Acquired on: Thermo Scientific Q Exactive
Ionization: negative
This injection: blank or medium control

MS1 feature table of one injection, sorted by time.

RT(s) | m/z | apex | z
62 | 241.001 | 1.1e5 | -
63 | 194.946 | 4.4e4 | -
64 | 191.019 | 2.7e5 | -
69 | 162.839 | 3.4e5 | -
69 | 164.836 | 1.0e5 | -
69 | 224.803 | 1.6e5 | -
69 | 226.801 | 1.1e5 | -
69 | 159.878 | 8.8e4 | -
69 | 141.868 | 5.5e4 | -
69 | 161.875 | 5.4e4 | -
71 | 194.946 | 5.1e4 | -
73 | 155.874 | 7.2e4 | -
74 | 114.936 | 9.0e4 | -
78 | 136.863 | 2.8e5 | -
78 | 232.764 | 4.9e4 | -
78 | 234.761 | 4.9e4 | -
78 | 223.798 | 4.3e4 | -
78 | 138.860 | 4.0e4 | -
84 | 136.863 | 3.0e5 | -
84 | 96.969 | 2.2e5 | -
84 | 224.803 | 1.1e5 | -
84 | 155.874 | 8.1e4 | -
84 | 157.872 | 4.4e4 | -
87 | 136.862 | 3.7e5 | -
87 | 224.803 | 1.4e5 | -
87 | 226.801 | 8.8e4 | -
87 | 123.902 | 8.1e4 | -
87 | 155.874 | 7.6e4 | -
92 | 337.898 | 3.9e4 | -
92 | 308.001 | 6.3e4 | -
94 | 114.936 | 1.0e5 | -
94 | 272.883 | 6.1e4 | -
94 | 313.931 | 4.5e4 | -
94 | 254.882 | 4.1e4 | -
94 | 230.024 | 3.6e4 | -
94 | 122.975 | 9.0e4 | -
94 | 200.119 | 5.9e4 | -
95 | 356.171 | 1.7e5 | -
95 | 278.000 | 1.2e5 | -
95 | 335.902 | 4.6e4 | -
95 | 252.884 | 3.6e4 | -
95 | 235.953 | 4.1e5 | -
95 | 336.898 | 1.8e5 | -
95 | 210.931 | 1.6e5 | -
95 | 276.931 | 1.3e5 | -
95 | 276.029 | 8.2e4 | -
95 | 339.927 | 7.4e4 | -
95 | 360.934 | 5.9e4 | 1
95 | 232.979 | 5.9e4 | -
95 | 286.912 | 4.6e4 | -
97 | 294.179 | 1.1e5 | 1
98 | 130.087 | 3.9e5 | -
98 | 94.030 | 3.7e4 | -
98 | 119.035 | 4.9e4 | -
98 | 171.020 | 3.6e4 | -
98 | 548.015 | 3.6e4 | -
99 | 115.040 | 3.5e5 | 1
99 | 127.040 | 3.8e4 | -
99 | 111.020 | 1.1e5 | -
100 | 116.071 | 2.0e5 | -
100 | 109.040 | 4.3e4 | -
100 | 105.038 | 4.2e4 | -
101 | 137.035 | 3.7e4 | -
103 | 114.936 | 6.4e4 | -
107 | 114.936 | 6.3e4 | -
116 | 666.058 | 4.9e4 | -
117 | 114.936 | 5.7e4 | -
117 | 298.943 | 5.0e4 | -
117 | 105.960 | 2.0e5 | -
118 | 433.140 | 4.2e5 | 1
118 | 489.277 | 3.3e5 | 1
118 | 647.247 | 8.7e4 | 1
118 | 317.139 | 5.1e4 | -
119 | 239.067 | 5.7e4 | -
120 | 417.145 | 4.1e4 | 1
120 | 266.151 | 1.9e5 | -
120 | 421.226 | 1.1e5 | 1
120 | 439.112 | 5.7e4 | -
120 | 947.571 | 4.9e4 | 1
121 | 535.282 | 1.9e5 | 1
121 | 267.143 | 7.0e4 | -
121 | 487.288 | 4.9e4 | -
121 | 309.051 | 3.6e4 | -
121 | 309.174 | 1.2e5 | 1
121 | 421.148 | 5.3e4 | -
121 | 279.163 | 4.3e4 | -
122 | 353.200 | 6.4e4 | -
122 | 353.215 | 4.8e4 | -
123 | 420.145 | 1.8e5 | -
123 | 547.282 | 1.1e5 | 1
123 | 417.210 | 8.0e4 | 1
123 | 499.149 | 5.2e4 | 1
123 | 212.979 | 5.2e4 | -
123 | 330.098 | 4.0e4 | -
123 | 277.144 | 8.7e4 | -
123 | 168.989 | 5.3e4 | -
123 | 328.065 | 9.8e4 | -
124 | 249.149 | 1.9e5 | -
124 | 301.129 | 5.3e4 | -
124 | 284.056 | 3.8e4 | -
124 | 315.136 | 1.3e5 | 1
125 | 100.946 | 7.0e4 | -
125 | 309.153 | 4.7e4 | -
125 | 98.949 | 2.1e5 | -
125 | 283.110 | 1.8e5 | 1
125 | 182.009 | 1.3e5 | -
125 | 323.169 | 5.7e4 | -
125 | 359.165 | 4.3e4 | -
127 | 389.175 | 6.9e4 | -
128 | 251.096 | 4.3e4 | -
128 | 374.139 | 8.1e4 | -
128 | 388.119 | 5.0e4 | -
128 | 345.185 | 4.0e4 | -
129 | 439.379 | 9.7e4 | 1
129 | 298.072 | 4.1e5 | -
129 | 411.347 | 2.9e5 | 1
129 | 326.103 | 6.1e4 | -
129 | 213.964 | 3.7e4 | -
130 | 257.176 | 2.6e5 | 1
130 | 183.175 | 1.5e5 | 1
130 | 229.181 | 1.3e5 | 1
130 | 253.144 | 7.4e4 | -
130 | 185.191 | 4.4e4 | -
130 | 393.134 | 4.1e4 | -
130 | 257.248 | 3.7e4 | -
130 | 373.180 | 2.7e5 | 1
130 | 390.170 | 1.4e5 | 1
130 | 285.134 | 5.0e4 | -
130 | 436.176 | 4.7e4 | 1
130 | 357.264 | 4.1e4 | -
131 | 270.077 | 7.8e4 | 1
131 | 116.907 | 7.2e4 | -
131 | 299.075 | 7.2e4 | -
131 | 255.088 | 5.8e4 | 2
131 | 118.904 | 7.0e4 | -
132 | 497.167 | 2.0e5 | 1
132 | 192.030 | 3.6e4 | -
132 | 249.077 | 5.7e4 | 2
133 | 165.055 | 9.1e4 | -
133 | 195.139 | 1.3e5 | 1
133 | 241.072 | 9.4e4 | 2
133 | 239.129 | 4.3e5 | 1
133 | 323.129 | 7.4e4 | 1
133 | 343.249 | 5.4e4 | -
133 | 387.160 | 4.9e4 | -
135 | 341.269 | 1.6e5 | 1
135 | 273.134 | 7.0e4 | -
135 | 207.012 | 6.3e4 | -
135 | 365.139 | 3.6e5 | 1
135 | 269.131 | 1.5e5 | 1
135 | 199.097 | 6.3e4 | -
136 | 329.154 | 5.0e4 | -
136 | 313.238 | 1.8e5 | 1
137 | 285.243 | 4.2e4 | -
137 | 137.024 | 3.0e5 | 1
137 | 343.170 | 2.7e5 | 1
137 | 269.118 | 6.8e4 | -
137 | 201.186 | 5.0e4 | -
137 | 93.034 | 1.6e5 | -
137 | 367.358 | 6.0e4 | -
137 | 268.061 | 3.8e4 | -
138 | 171.012 | 5.0e4 | -
139 | 197.045 | 3.7e4 | -
139 | 207.139 | 1.6e5 | 1
139 | 157.914 | 5.3e4 | -
140 | 251.129 | 6.8e4 | -
140 | 283.080 | 5.2e4 | -
140 | 158.913 | 4.5e4 | -
140 | 119.050 | 3.8e4 | -
140 | 339.326 | 1.1e5 | -
140 | 160.914 | 7.3e4 | -
140 | 325.144 | 4.4e4 | -
140 | 381.134 | 3.9e4 | -
141 | 379.154 | 3.9e5 | 1
141 | 136.891 | 7.3e4 | -
141 | 337.311 | 5.0e4 | -
141 | 368.129 | 3.8e4 | -
141 | 475.227 | 3.6e4 | -
141 | 222.113 | 2.9e5 | -
141 | 314.103 | 1.2e5 | -
141 | 163.040 | 6.0e4 | -
141 | 161.108 | 5.2e4 | -
141 | 243.196 | 5.0e4 | -
141 | 380.220 | 4.9e4 | -
141 | 359.165 | 4.7e4 | -
141 | 332.135 | 4.5e4 | -
141 | 259.118 | 4.3e4 | -
141 | 323.295 | 4.0e4 | -
141 | 219.175 | 3.6e4 | -
142 | 95.025 | 2.5e5 | -
142 | 325.311 | 2.2e5 | 1
142 | 468.219 | 2.1e5 | -
142 | 312.298 | 1.7e5 | -
142 | 333.148 | 7.2e4 | -
142 | 351.123 | 7.1e4 | -
142 | 355.170 | 6.5e4 | -
142 | 297.113 | 6.5e4 | -
142 | 227.165 | 4.7e4 | -
142 | 423.235 | 4.1e4 | -
142 | 391.154 | 3.8e4 | -
142 | 149.060 | 3.7e4 | -
142 | 349.144 | 3.0e5 | 1
142 | 405.223 | 3.0e5 | 1
142 | 465.129 | 1.0e5 | -
142 | 151.040 | 6.6e4 | -
142 | 179.071 | 5.5e4 | -
142 | 185.082 | 4.3e4 | -
142 | 72.009 | 4.2e4 | -
142 | 209.154 | 3.6e4 | -
142 | 221.104 | 1.8e5 | -
142 | 273.098 | 1.6e5 | -
142 | 357.185 | 1.5e5 | -
142 | 295.263 | 9.3e4 | -
142 | 347.128 | 8.0e4 | -
142 | 301.091 | 8.0e4 | -
142 | 223.134 | 7.6e4 | -
142 | 227.057 | 5.4e4 | -
142 | 237.092 | 5.4e4 | -
142 | 118.004 | 5.4e4 | -
142 | 381.337 | 4.6e4 | -
142 | 213.076 | 4.6e4 | -
142 | 365.267 | 3.7e4 | -
143 | 82.954 | 3.5e5 | -
143 | 373.144 | 2.0e5 | -
143 | 418.129 | 1.5e5 | -
143 | 327.181 | 8.8e4 | -
143 | 272.092 | 8.2e4 | -
143 | 442.149 | 6.0e4 | -
143 | 211.061 | 5.8e4 | -
143 | 391.287 | 5.8e4 | -
143 | 100.933 | 5.5e4 | -
143 | 86.024 | 5.3e4 | -
143 | 120.016 | 5.3e4 | -
143 | 82.386 | 4.9e4 | -
143 | 228.066 | 4.5e4 | -
143 | 467.145 | 3.9e5 | -
143 | 377.192 | 1.9e5 | -
143 | 241.086 | 1.7e5 | -
143 | 211.133 | 9.2e4 | -
143 | 489.324 | 8.5e4 | -
143 | 475.289 | 7.2e4 | -
143 | 403.288 | 6.9e4 | -
143 | 167.071 | 5.9e4 | -
143 | 134.024 | 5.7e4 | -
143 | 207.081 | 5.6e4 | -
143 | 219.008 | 5.3e4 | -
143 | 371.165 | 1.9e5 | -
143 | 403.137 | 1.8e5 | -
143 | 565.519 | 9.7e4 | -
143 | 370.129 | 9.2e4 | -
143 | 286.107 | 8.8e4 | -
143 | 319.241 | 7.5e4 | -
144 | 440.188 | 1.8e5 | -
144 | 329.270 | 1.8e5 | -
144 | 339.290 | 1.7e5 | -
144 | 200.050 | 1.1e5 | -
144 | 336.898 | 1.1e5 | -
144 | 190.051 | 7.0e4 | -
144 | 309.280 | 6.8e4 | -
144 | 793.312 | 6.3e4 | -
144 | 346.250 | 3.6e4 | -
144 | 407.240 | 1.7e5 | -
144 | 553.518 | 1.2e5 | -
144 | 380.255 | 1.1e5 | -
144 | 193.102 | 1.1e5 | -
144 | 307.133 | 8.8e4 | -
144 | 600.483 | 7.9e4 | -
144 | 357.937 | 7.7e4 | -
144 | 185.045 | 3.7e4 | -
144 | 474.285 | 3.3e5 | -
144 | 433.140 | 1.7e5 | -
144 | 166.062 | 1.6e5 | -
144 | 339.927 | 1.4e5 | -
144 | 264.066 | 1.2e5 | -
144 | 862.444 | 1.2e5 | 1
144 | 241.145 | 1.1e5 | -
144 | 345.281 | 1.0e5 | -
144 | 291.172 | 8.0e4 | -
144 | 271.227 | 4.3e5 | 1
144 | 386.139 | 2.7e5 | -
144 | 215.165 | 2.4e5 | -
144 | 301.238 | 1.7e5 | -
144 | 525.487 | 1.3e5 | -
144 | 389.401 | 1.2e5 | -
144 | 510.129 | 1.2e5 | -
144 | 537.488 | 1.1e5 | -
144 | 185.154 | 1.0e5 | -
144 | 375.256 | 8.4e4 | -
144 | 271.191 | 8.4e4 | -
144 | 277.217 | 8.2e4 | -
144 | 364.151 | 8.0e4 | -
145 | 239.107 | 4.0e5 | -
145 | 82.954 | 3.8e5 | -
145 | 235.953 | 2.0e5 | -
145 | 341.269 | 1.6e5 | -
145 | 194.057 | 1.3e5 | -
145 | 225.149 | 9.9e4 | -
145 | 325.274 | 9.6e4 | -
145 | 393.267 | 9.2e4 | -
145 | 427.305 | 8.4e4 | -
145 | 381.974 | 4.3e4 | -
145 | 272.882 | 3.9e4 | -
145 | 328.118 | 3.2e5 | 1
145 | 309.170 | 1.9e5 | -
145 | 187.097 | 1.6e5 | -
145 | 421.298 | 9.4e4 | -
145 | 375.159 | 9.3e4 | -
145 | 497.456 | 9.2e4 | -
145 | 199.133 | 9.1e4 | -
145 | 242.082 | 8.3e4 | -
145 | 117.055 | 7.5e4 | -
145 | 217.011 | 7.4e4 | -
145 | 417.903 | 6.8e4 | -
145 | 151.076 | 3.6e4 | -
145 | 171.102 | 2.7e5 | -
145 | 267.232 | 1.3e5 | -
145 | 91.055 | 8.0e4 | -
145 | 250.153 | 7.6e4 | -
145 | 193.017 | 7.1e4 | -
145 | 227.128 | 4.0e4 | -
145 | 411.232 | 3.7e4 | -
146 | 253.217 | 4.1e5 | 1
146 | 256.104 | 3.6e5 | -
146 | 388.391 | 2.6e5 | -
146 | 256.363 | 1.5e5 | -
146 | 196.025 | 6.0e4 | -
146 | 379.208 | 4.6e4 | -
146 | 300.087 | 3.7e5 | 1
146 | 187.133 | 1.5e5 | -
146 | 239.201 | 1.5e5 | -
146 | 201.149 | 1.3e5 | -
146 | 311.258 | 1.1e5 | -
146 | 298.108 | 1.1e5 | -
146 | 235.181 | 9.9e4 | -
146 | 317.249 | 9.6e4 | -
146 | 240.111 | 9.2e4 | -
146 | 364.163 | 9.2e4 | -
146 | 156.066 | 8.6e4 | -
146 | 236.953 | 8.0e4 | -
146 | 251.071 | 7.9e4 | -
146 | 77.832 | 7.9e4 | -
146 | 387.143 | 7.5e4 | -
146 | 86.024 | 7.4e4 | -
146 | 793.312 | 5.9e4 | -
146 | 249.150 | 3.1e5 | -
146 | 316.257 | 3.1e5 | -
146 | 95.025 | 2.4e5 | -
146 | 483.441 | 1.9e5 | -
146 | 472.115 | 1.3e5 | -
147 | 164.035 | 2.2e5 | -
147 | 468.148 | 1.4e5 | -
147 | 310.108 | 1.4e5 | -
147 | 149.024 | 1.2e5 | -
147 | 327.253 | 1.1e5 | -
147 | 257.212 | 9.2e4 | -
147 | 278.000 | 8.8e4 | -
147 | 260.149 | 8.8e4 | -
147 | 329.152 | 8.6e4 | -
147 | 500.137 | 7.5e4 | -
147 | 394.128 | 5.9e4 | -
147 | 73.029 | 2.8e5 | -
147 | 516.066 | 1.4e5 | -
147 | 124.984 | 9.6e4 | -
147 | 263.141 | 9.0e4 | -
147 | 277.181 | 8.3e4 | -
147 | 155.082 | 6.0e4 | -
147 | 484.213 | 5.9e4 | -
147 | 200.119 | 5.4e4 | -
147 | 387.905 | 3.7e5 | 1
147 | 236.105 | 3.1e5 | -
147 | 358.223 | 2.6e5 | 1
147 | 164.033 | 2.2e5 | -
147 | 182.045 | 2.2e5 | -
147 | 421.218 | 1.8e5 | -
147 | 196.061 | 1.1e5 | -
147 | 225.186 | 1.1e5 | -
147 | 220.146 | 9.5e4 | -
147 | 326.103 | 9.0e4 | -
147 | 512.130 | 7.3e4 | -
147 | 156.963 | 6.4e4 | -
147 | 682.338 | 6.3e4 | -
147 | 281.154 | 5.1e4 | -
147 | 145.050 | 4.4e4 | -
148 | 301.217 | 3.8e5 | 1
148 | 268.097 | 3.5e5 | 1
148 | 129.055 | 2.8e5 | -
148 | 313.238 | 2.6e5 | 1
148 | 221.154 | 2.1e5 | -
148 | 284.092 | 1.9e5 | -
148 | 438.138 | 8.3e4 | -
148 | 377.138 | 7.0e4 | -
148 | 133.991 | 5.5e4 | -
148 | 473.119 | 5.1e4 | -
148 | 365.175 | 4.7e4 | -
148 | 180.030 | 7.5e4 | -
148 | 257.103 | 5.4e4 | -
148 | 125.097 | 5.2e4 | -
148 | 165.019 | 4.5e4 | -
148 | 387.917 | 3.3e5 | 1
148 | 303.232 | 2.3e5 | 1
